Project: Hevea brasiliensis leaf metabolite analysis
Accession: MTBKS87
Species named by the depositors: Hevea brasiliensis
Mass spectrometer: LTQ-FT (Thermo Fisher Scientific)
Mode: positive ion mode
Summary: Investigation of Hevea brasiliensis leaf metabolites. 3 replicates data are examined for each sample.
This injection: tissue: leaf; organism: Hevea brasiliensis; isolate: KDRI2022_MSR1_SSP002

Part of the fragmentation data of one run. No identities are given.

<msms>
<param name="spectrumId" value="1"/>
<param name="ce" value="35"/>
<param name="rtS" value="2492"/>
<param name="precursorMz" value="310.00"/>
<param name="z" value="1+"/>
<m_z>281.96 267.91 246.05 244.06 204.09 201.99 247.05 245.17 177.00 209.06 208.06 211.15 175.00 210.11 240.07 180.10</m_z>
<y>1000 562 554 278 167 95 91 77 64 60 53 36 30 29 28 25</y>
</msms>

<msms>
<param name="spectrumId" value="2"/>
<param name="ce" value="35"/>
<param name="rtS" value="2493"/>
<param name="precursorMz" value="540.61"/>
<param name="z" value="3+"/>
<m_z>736.43 472.97 523.31 429.06 522.50 327.19 483.45 482.50 505.80 449.50 511.35 657.54 340.81 435.60 504.42 680.21 432.08 404.81</m_z>
<y>1000 417 382 317 299 271 268 244 168 122 111 103 101 98 93 89 88 82</y>
</msms>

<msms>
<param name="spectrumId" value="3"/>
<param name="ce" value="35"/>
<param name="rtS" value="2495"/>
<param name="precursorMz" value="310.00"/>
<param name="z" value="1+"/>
<m_z>281.99 246.05 267.92 244.05 204.06 201.97 247.04 245.17 176.94 209.07 208.08 240.05 211.07 175.07 210.08 180.11 225.05</m_z>
<y>1000 571 542 279 175 101 81 73 59 55 55 36 31 30 27 22 20</y>
</msms>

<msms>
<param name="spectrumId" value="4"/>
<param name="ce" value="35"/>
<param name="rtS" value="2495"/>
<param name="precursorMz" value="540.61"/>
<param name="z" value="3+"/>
<m_z>736.71 482.70 491.57 509.82 429.37 498.18 327.30 680.21 523.19 472.91 440.36 405.06 583.12 496.97 519.63 872.48 483.67 627.00</m_z>
<y>1000 120 116 84 74 68 66 50 46 44 37 35 34 28 27 26 23 22</y>
</msms>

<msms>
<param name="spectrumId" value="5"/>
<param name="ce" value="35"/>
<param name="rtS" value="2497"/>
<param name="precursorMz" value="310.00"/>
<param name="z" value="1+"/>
<m_z>282.00 267.92 246.07 244.04 203.99 202.01 247.07 245.25 209.07 177.01 208.05 211.12 240.04 175.10 180.00 210.07 224.96</m_z>
<y>1000 566 523 287 180 89 83 81 69 61 54 30 30 26 25 24 23</y>
</msms>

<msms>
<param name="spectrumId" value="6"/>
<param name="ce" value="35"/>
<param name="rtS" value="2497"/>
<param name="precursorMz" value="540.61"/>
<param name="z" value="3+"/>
<m_z>736.90 736.27 429.22 483.08 523.18 482.30 491.40 327.24 524.99 505.84 472.77 510.02 527.73 525.87 413.20 497.93 532.39 529.45</m_z>
<y>1000 619 297 248 231 118 96 96 88 87 82 75 69 57 40 40 39 39</y>
</msms>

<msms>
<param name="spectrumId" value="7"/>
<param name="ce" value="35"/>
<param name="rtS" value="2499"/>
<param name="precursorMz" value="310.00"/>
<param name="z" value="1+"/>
<m_z>281.99 246.07 267.93 244.08 203.95 202.06 247.07 245.08 209.07 177.04 208.11 211.10 210.14 239.97 175.00 225.06 180.04</m_z>
<y>1000 579 555 279 193 91 81 65 58 51 50 35 33 28 26 24 20</y>
</msms>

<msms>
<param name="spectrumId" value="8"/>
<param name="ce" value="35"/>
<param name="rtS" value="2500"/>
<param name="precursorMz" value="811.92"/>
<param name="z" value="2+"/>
<m_z>737.05 680.22 680.99 788.66 1165.56 738.00 666.59 1166.58 802.30 723.54 722.79 793.68 1066.52 1164.50 1222.57 794.50 728.59 789.58</m_z>
<y>1000 303 224 187 147 108 104 87 77 69 67 56 53 52 50 47 47 42</y>
</msms>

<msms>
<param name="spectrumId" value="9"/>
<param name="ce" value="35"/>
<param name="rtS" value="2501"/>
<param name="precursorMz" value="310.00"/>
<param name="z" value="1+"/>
<m_z>282.02 246.08 267.90 244.07 204.03 202.02 247.08 245.19 209.17 177.10 208.05 239.96 211.16 210.12 180.03 175.09 225.06</m_z>
<y>1000 572 549 292 181 98 86 76 65 62 49 34 34 28 25 25 23</y>
</msms>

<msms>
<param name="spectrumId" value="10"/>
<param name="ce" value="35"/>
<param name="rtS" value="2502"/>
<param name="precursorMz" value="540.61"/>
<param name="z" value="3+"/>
<m_z>736.63 429.34 505.84 509.85 327.25 482.73 523.26 522.56 491.15 525.40 483.75 494.78 491.76 680.37 679.67 497.77 498.56 481.71</m_z>
<y>1000 94 86 80 72 71 67 65 65 56 48 41 41 41 39 36 34 28</y>
</msms>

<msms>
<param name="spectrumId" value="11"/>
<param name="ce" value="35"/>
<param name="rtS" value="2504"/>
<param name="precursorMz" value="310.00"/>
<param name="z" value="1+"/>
<m_z>281.98 267.91 246.04 244.04 204.01 202.11 247.05 245.24 209.07 208.09 177.08 240.00 175.00 211.11 210.09 180.15</m_z>
<y>1000 563 526 314 183 90 84 83 61 53 52 33 29 28 27 25</y>
</msms>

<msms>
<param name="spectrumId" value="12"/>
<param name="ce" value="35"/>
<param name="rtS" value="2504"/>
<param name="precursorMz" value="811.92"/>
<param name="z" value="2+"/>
<m_z>736.83 680.60 737.52 788.61 1165.55 723.05 679.91 666.26 802.22 794.13 1066.51 1164.49 1166.57 667.00 1222.55 681.50 728.57 1065.47</m_z>
<y>1000 599 563 279 217 198 142 138 107 104 90 86 86 86 85 54 47 43</y>
</msms>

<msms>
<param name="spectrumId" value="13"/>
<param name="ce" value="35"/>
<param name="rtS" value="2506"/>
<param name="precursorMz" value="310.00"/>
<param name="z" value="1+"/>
<m_z>281.97 246.05 267.91 244.06 204.07 245.17 202.00 247.13 209.12 177.01 208.10 210.16 240.01 211.08 174.99 180.10</m_z>
<y>1000 560 542 264 175 94 90 73 66 52 44 32 31 30 25 22</y>
</msms>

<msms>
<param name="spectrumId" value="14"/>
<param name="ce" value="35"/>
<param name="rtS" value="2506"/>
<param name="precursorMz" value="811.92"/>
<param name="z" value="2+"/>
<m_z>736.82 680.29 737.52 788.60 681.02 1165.54 723.02 666.27 793.71 802.24 1166.55 1066.50 1164.55 1222.57 666.99 728.16 1223.59 1065.46</m_z>
<y>1000 538 534 266 253 209 185 133 115 94 89 88 81 80 66 55 44 42</y>
</msms>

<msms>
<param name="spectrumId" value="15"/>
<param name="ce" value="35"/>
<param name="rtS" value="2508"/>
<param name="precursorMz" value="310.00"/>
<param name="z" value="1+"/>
<m_z>282.04 246.08 267.95 244.07 204.01 202.01 247.16 245.15 209.12 281.37 208.14 177.07 240.08 210.12 211.16 175.05 225.06 180.20</m_z>
<y>1000 631 572 295 215 106 90 86 72 71 57 55 32 31 30 25 25 21</y>
</msms>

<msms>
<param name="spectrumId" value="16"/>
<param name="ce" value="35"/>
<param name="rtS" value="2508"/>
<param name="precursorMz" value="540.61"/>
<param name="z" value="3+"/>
<m_z>736.27 482.99 523.25 429.20 680.09 440.25 471.82 490.91 509.54 327.30 494.79 492.41 745.09 583.00 472.96 493.82 475.46 736.90</m_z>
<y>1000 837 512 439 352 313 313 253 209 197 151 131 127 126 125 123 122 120</y>
</msms>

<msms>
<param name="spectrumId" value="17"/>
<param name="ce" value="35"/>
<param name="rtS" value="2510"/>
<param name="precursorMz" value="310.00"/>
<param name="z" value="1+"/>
<m_z>281.97 246.05 267.91 244.05 204.03 202.04 247.10 245.20 209.13 177.10 208.07 211.09 180.05 210.13 239.99 174.99 224.99</m_z>
<y>1000 561 547 295 179 103 90 73 60 57 56 33 30 28 25 25 21</y>
</msms>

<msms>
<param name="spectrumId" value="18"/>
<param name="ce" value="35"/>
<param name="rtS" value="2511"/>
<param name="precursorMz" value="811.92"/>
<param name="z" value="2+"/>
<m_z>736.82 737.54 680.29 681.03 788.64 723.07 1165.60 666.28 1166.58 793.77 1164.61 667.04 1222.62 802.26 1066.50 794.51 728.60 1065.44</m_z>
<y>1000 688 485 307 271 204 193 136 105 99 98 92 89 89 76 57 54 50</y>
</msms>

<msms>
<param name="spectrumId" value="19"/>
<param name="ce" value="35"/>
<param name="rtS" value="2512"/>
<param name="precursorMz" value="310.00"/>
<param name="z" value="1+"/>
<m_z>282.02 267.94 246.04 244.06 204.08 201.96 247.10 245.23 176.95 209.11 208.11 239.98 211.12 175.07 210.09 180.02 224.92</m_z>
<y>1000 535 531 302 173 97 80 65 60 59 50 31 29 28 26 23 20</y>
</msms>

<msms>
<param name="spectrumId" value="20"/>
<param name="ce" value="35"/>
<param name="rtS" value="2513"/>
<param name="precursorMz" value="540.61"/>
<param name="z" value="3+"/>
<m_z>736.52 523.21 482.95 505.98 327.30 481.01 429.24 473.05 513.05 435.94 491.69 784.38 665.91 495.11 484.21 511.60 522.47 472.05</m_z>
<y>1000 463 444 396 378 192 185 144 139 135 135 130 119 109 107 105 103 85</y>
</msms>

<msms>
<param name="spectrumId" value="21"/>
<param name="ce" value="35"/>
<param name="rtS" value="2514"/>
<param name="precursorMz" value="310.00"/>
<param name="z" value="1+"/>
<m_z>282.01 246.06 267.97 244.07 204.09 201.94 247.11 245.21 177.05 208.05 209.14 211.07 174.95 240.02 225.02</m_z>
<y>1000 614 591 279 188 88 81 67 55 52 51 35 31 29 24</y>
</msms>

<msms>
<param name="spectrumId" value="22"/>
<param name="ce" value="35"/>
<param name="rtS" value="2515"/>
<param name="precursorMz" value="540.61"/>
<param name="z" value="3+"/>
<m_z>736.45 523.24 327.21 472.91 429.21 527.44 481.64 465.93 522.45 494.75 483.76 498.44 464.32 491.80 528.87 531.16 531.86 737.22</m_z>
<y>1000 585 471 372 360 351 324 205 198 154 134 132 131 122 114 111 106 105</y>
</msms>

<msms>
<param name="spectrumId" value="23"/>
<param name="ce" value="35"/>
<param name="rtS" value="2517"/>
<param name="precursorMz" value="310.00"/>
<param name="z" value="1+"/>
<m_z>282.03 246.07 267.95 244.07 203.95 201.97 247.16 209.12 245.09 177.06 208.12 211.09 239.91 175.07 210.10 180.11 225.07</m_z>
<y>1000 563 535 288 177 90 77 54 52 51 50 35 30 27 27 23 23</y>
</msms>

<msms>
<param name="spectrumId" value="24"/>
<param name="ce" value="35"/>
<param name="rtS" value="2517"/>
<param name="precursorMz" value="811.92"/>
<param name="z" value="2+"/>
<m_z>736.80 737.53 680.30 681.02 788.63 1165.56 666.26 722.82 793.81 1166.52 802.28 723.56 1164.57 1066.51 1222.63 666.92 794.69 728.30</m_z>
<y>1000 627 498 275 256 209 156 133 121 108 102 88 87 84 82 74 50 50</y>
</msms>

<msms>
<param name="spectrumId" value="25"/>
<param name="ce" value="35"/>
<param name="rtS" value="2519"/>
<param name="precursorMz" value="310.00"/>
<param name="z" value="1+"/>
<m_z>281.98 246.06 267.90 244.06 203.98 247.07 202.00 245.19 209.09 177.00 208.08 240.03 174.98 210.09 211.14 180.14</m_z>
<y>1000 586 569 277 200 88 85 69 68 63 49 35 33 29 27 21</y>
</msms>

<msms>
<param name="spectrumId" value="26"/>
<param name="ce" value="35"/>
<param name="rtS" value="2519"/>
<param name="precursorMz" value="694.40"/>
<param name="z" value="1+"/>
<m_z>497.30 514.84 353.27 659.23 662.15 609.30 261.10 677.16 676.45 453.30 454.31 335.26 482.05 681.41 481.20 243.37 425.15 630.12</m_z>
<y>1000 747 707 569 363 301 299 244 210 188 182 166 150 145 109 90 79 79</y>
</msms>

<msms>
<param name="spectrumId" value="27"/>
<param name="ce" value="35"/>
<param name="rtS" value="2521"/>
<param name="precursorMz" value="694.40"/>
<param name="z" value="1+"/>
<m_z>497.34 659.20 353.35 454.26 514.69 676.66 453.30 261.25 675.93 481.28 455.36 496.63 609.40 482.17 480.57 335.42 674.09 622.37</m_z>
<y>1000 813 723 659 624 374 365 251 214 200 167 164 126 115 111 98 95 77</y>
</msms>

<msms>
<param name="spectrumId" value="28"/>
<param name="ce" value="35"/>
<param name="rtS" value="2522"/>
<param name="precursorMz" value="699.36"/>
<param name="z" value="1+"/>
<m_z>537.34 538.46 365.15 421.26 347.23</m_z>
<y>1000 71 45 27 22</y>
</msms>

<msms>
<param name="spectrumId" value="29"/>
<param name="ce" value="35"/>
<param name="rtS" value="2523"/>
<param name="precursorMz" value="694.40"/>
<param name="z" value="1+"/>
<m_z>455.39 454.13 482.29 677.14 480.77 499.28 477.54 513.48 500.41 662.13 524.50 659.20 275.48 292.71 493.16 439.70 311.56 483.27</m_z>
<y>1000 614 368 328 297 182 140 134 131 124 120 114 109 101 98 97 92 90</y>
</msms>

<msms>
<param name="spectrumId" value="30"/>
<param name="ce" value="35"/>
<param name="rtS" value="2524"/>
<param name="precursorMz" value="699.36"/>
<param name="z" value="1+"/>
<m_z>537.34 538.35 365.26 421.28</m_z>
<y>1000 88 48 22</y>
</msms>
